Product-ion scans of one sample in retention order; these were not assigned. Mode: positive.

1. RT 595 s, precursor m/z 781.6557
137.1073: 1%; 210.2296: 1%; 236.2460: 1%; 250.2624: 2%; 255.2558: 1%; 264.2817: 2%; 265.2869: 3%; 268.2732: 1%; 283.2728: 1%; 284.2804: 1%; 310.2950: 1%; 312.3272: 1%; 355.2716: 1%; 388.3038: 1%; 411.3935: 1%; 525.3972: 1%; 604.6304: 1%; 605.6298: 1%; 730.6663: 1%; 766.6875: 1%; 767.6976: 3%; 777.7121: 1%; 778.0051: 1%; 778.6661: 1%; 778.8033: 1%; 778.9629: 1%; 779.6747: 7%; 781.6542: 100%

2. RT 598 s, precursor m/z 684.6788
82.0686: 4%; 83.0895: 6%; 86.0680: 7%; 93.0728: 5%; 105.0474: 6%; 137.1395: 4%; 161.1335: 4%; 252.2781: 4%; 254.2968: 15%; 264.2793: 35%; 265.2715: 8%; 270.2879: 12%; 271.2903: 4%; 282.2918: 99%; 283.2917: 17%; 284.2985: 4%; 300.3026: 14%; 311.3118: 6%; 318.3149: 5%; 456.4295: 5%; 630.6547: 4%; 648.6530: 22%; 649.6563: 8%; 666.6664: 100%; 667.6710: 43%; 668.6727: 10%; 682.6507: 4%; 684.6824: 73%

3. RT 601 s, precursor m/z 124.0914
83.0636: 11%; 124.0896: 100%

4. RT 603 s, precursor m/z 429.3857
81.0702: 7%; 85.1026: 7%; 107.0886: 6%; 121.1035: 6%; 123.1182: 12%; 125.1368: 6%; 136.0898: 7%; 138.1064: 6%; 151.1134: 5%; 151.1573: 5%; 163.1194: 10%; 165.0677: 6%; 165.0954: 100%; 173.1365: 7%; 175.1191: 11%; 177.0506: 5%; 177.0991: 13%; 191.1129: 16%; 191.1455: 7%; 215.0566: 6%; 219.1506: 6%; 247.0215: 6%; 289.2205: 6%; 369.3828: 5%; 373.3263: 6%; 375.3017: 5%; 411.3790: 12%; 429.3897: 50%

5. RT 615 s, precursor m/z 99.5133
74.9399: 5%; 78.9985: 9%; 79.9968: 3%; 87.0049: 21%; 88.0053: 18%; 88.0866: 3%; 92.9493: 6%; 96.0107: 10%; 97.0108: 100%; 98.0099: 19%

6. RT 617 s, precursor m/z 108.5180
86.0075: 36%; 87.0051: 100%; 88.0017: 29%; 88.9549: 14%; 89.0112: 5%; 90.9483: 10%; 94.0177: 19%; 96.0088: 21%; 97.0064: 7%; 98.0136: 19%; 99.8932: 8%; 103.9566: 8%; 106.0138: 27%; 106.9637: 11%; 107.0138: 30%

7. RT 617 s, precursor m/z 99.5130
78.0029: 10%; 87.0053: 68%; 87.0337: 9%; 88.0059: 31%; 96.0097: 73%; 97.0101: 100%; 98.0101: 16%

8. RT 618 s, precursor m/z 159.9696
74.9555: 13%; 90.9492: 16%; 97.9675: 22%; 98.9728: 23%; 102.9539: 15%; 113.9662: 87%; 114.9706: 35%; 115.9675: 17%; 115.9819: 15%; 116.9709: 38%; 117.9587: 66%; 117.9812: 21%; 118.9413: 26%; 119.9567: 15%; 126.9662: 15%; 128.9506: 22%; 131.9727: 52%; 132.9520: 19%; 133.9708: 40%; 135.9707: 43%; 137.9698: 15%; 141.9629: 24%; 141.9787: 22%; 144.0786: 18%; 144.9783: 15%; 146.9614: 17%; 156.9722: 22%; 159.9683: 100%

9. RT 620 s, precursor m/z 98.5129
78.0018: 7%; 79.0744: 9%; 86.0081: 16%; 87.0062: 86%; 88.0051: 7%; 90.9491: 16%; 95.0332: 7%; 96.0097: 100%; 96.9504: 3%; 97.0096: 19%

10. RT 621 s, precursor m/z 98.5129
86.0074: 16%; 87.0026: 82%; 87.1242: 17%; 88.0241: 24%; 88.0477: 17%; 90.9499: 14%; 95.8631: 8%; 95.9189: 6%; 96.0110: 100%; 97.0111: 44%

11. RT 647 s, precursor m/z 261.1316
84.9592: 12%; 160.0154: 16%; 167.0146: 12%; 188.1094: 16%; 217.9136: 21%; 220.9548: 13%; 233.0417: 23%; 236.8961: 15%; 237.9373: 12%; 241.2387: 5%; 241.8950: 7%; 254.9291: 17%; 255.9193: 53%; 259.1222: 15%; 261.1291: 100%

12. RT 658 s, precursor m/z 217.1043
105.9320: 16%; 114.9723: 27%; 130.9748: 16%; 133.9259: 13%; 133.9709: 8%; 141.9545: 12%; 148.0572: 18%; 150.9837: 8%; 151.9341: 15%; 153.9569: 16%; 170.9443: 10%; 174.9000: 12%; 176.9926: 10%; 178.9018: 10%; 203.9250: 15%; 206.9396: 10%; 217.1029: 100%

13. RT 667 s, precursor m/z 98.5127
77.9966: 10%; 86.0127: 10%; 87.0054: 87%; 89.9479: 5%; 90.9485: 16%; 95.0123: 60%; 96.0093: 100%; 96.1229: 7%

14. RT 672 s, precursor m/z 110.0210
77.0024: 16%; 87.0045: 100%; 95.0102: 17%; 95.9617: 7%; 95.9799: 8%; 96.0104: 70%; 98.0498: 5%; 98.1223: 4%; 98.9484: 11%; 99.0138: 14%; 99.9475: 8%

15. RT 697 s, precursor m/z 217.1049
133.9303: 20%; 142.8176: 5%; 145.0505: 13%; 198.1848: 15%; 217.1022: 100%

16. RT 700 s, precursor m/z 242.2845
219.9518: 15%; 220.9006: 17%; 224.0580: 16%; 242.2866: 100%

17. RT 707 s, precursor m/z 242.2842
81.0681: 13%; 85.0999: 10%; 86.9907: 5%; 99.1177: 9%; 111.1165: 9%; 208.8856: 5%; 242.2817: 100%

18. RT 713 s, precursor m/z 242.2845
206.1276: 11%; 242.2841: 100%

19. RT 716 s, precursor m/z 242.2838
123.1185: 5%; 151.1074: 5%; 163.1439: 6%; 213.0417: 7%; 242.2821: 100%

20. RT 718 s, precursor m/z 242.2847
241.2769: 11%; 242.1121: 7%; 242.2840: 100%

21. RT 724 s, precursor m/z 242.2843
85.1021: 11%; 141.0903: 4%; 161.0595: 5%; 161.1295: 5%; 174.0634: 2%; 226.1810: 4%; 242.2820: 100%

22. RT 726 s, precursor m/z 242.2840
187.1654: 10%; 203.8757: 12%; 237.8831: 9%; 240.7257: 11%; 242.2808: 100%

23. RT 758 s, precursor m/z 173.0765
88.0133: 8%; 89.9396: 18%; 131.9233: 6%; 137.0591: 12%; 143.9779: 8%; 148.9756: 7%; 149.9402: 23%; 173.0763: 100%

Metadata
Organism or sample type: Homo sapiens
Mass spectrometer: maXis
Study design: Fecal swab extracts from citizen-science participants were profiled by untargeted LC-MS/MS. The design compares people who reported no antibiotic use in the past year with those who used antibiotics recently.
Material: feces (swab extract)
Method: RP C18 LC-MS/MS positive, maXis qTOF
Extract: 90% ethanol
Project: AMG 500 antibiotics 09222016
